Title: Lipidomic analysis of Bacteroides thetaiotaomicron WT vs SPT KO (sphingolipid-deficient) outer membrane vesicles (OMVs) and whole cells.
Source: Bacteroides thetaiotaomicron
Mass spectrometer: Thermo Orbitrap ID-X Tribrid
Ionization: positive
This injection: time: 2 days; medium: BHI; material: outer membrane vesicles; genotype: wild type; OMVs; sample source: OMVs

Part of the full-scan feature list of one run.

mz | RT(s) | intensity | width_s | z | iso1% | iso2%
401.128 | 261 | 5.4e4 | 2 | - | - | -
628.385 | 262 | 2.5e5 | 3 | 1 | 41 | 11
584.358 | 262 | 1.6e5 | 3 | 1 | 39 | -
540.332 | 262 | 1.1e5 | 3 | 1 | 35 | -
339.158 | 262 | 7.0e4 | 3 | - | - | -
365.167 | 262 | 5.4e4 | 2 | - | - | -
496.306 | 262 | 5.3e4 | 2 | - | - | -
228.232 | 262 | 5.1e4 | 2 | - | - | -
254.284 | 262 | 3.7e5 | 3 | 1 | 21 | -
530.232 | 262 | 1.3e5 | 3 | - | - | -
522.233 | 262 | 1.1e5 | 3 | 1 | 29 | -
598.219 | 262 | 1.1e5 | 2 | 1 | 28 | -
270.316 | 262 | 1.0e5 | 2 | - | - | -
516.216 | 262 | 1.0e5 | 3 | - | - | -
687.556 | 262 | 7.5e4 | 2 | 1 | 56 | -
659.523 | 262 | 6.5e4 | 3 | 1 | 31 | 37
456.332 | 262 | 5.6e4 | 4 | - | - | -
654.223 | 262 | 5.5e4 | 2 | - | - | -
476.227 | 262 | 5.4e4 | 2 | - | - | -
403.248 | 262 | 5.2e4 | 2 | - | - | -
454.246 | 263 | 3.8e5 | 3 | 1 | 24 | -
468.261 | 263 | 2.2e5 | 3 | 1 | 25 | -
299.222 | 263 | 2.1e5 | 11 | - | - | -
240.269 | 263 | 1.8e5 | 3 | 1 | 15 | -
536.248 | 263 | 1.3e5 | 3 | 1 | 27 | -
408.240 | 263 | 1.1e5 | 3 | 1 | 26 | -
640.207 | 263 | 8.5e4 | 3 | 1 | 31 | -
822.395 | 263 | 7.4e4 | 3 | 2 | 93 | -
626.192 | 263 | 6.9e4 | 2 | - | - | -
612.235 | 263 | 5.8e4 | 2 | - | - | -
633.572 | 263 | 5.4e4 | 2 | - | - | -
572.220 | 263 | 5.2e4 | 2 | - | - | -
527.305 | 263 | 1.0e5 | 3 | 1 | 26 | -
259.165 | 263 | 5.2e4 | 3 | - | - | -
623.570 | 264 | 3.8e5 | 2 | 1 | 34 | -
428.301 | 264 | 1.2e5 | 3 | 1 | 25 | -
621.554 | 264 | 9.8e4 | 2 | 1 | 42 | -
390.358 | 264 | 6.1e4 | 3 | 1 | 26 | -
516.353 | 265 | 2.9e5 | 3 | 1 | 31 | -
472.327 | 265 | 2.1e5 | 3 | 1 | 30 | -
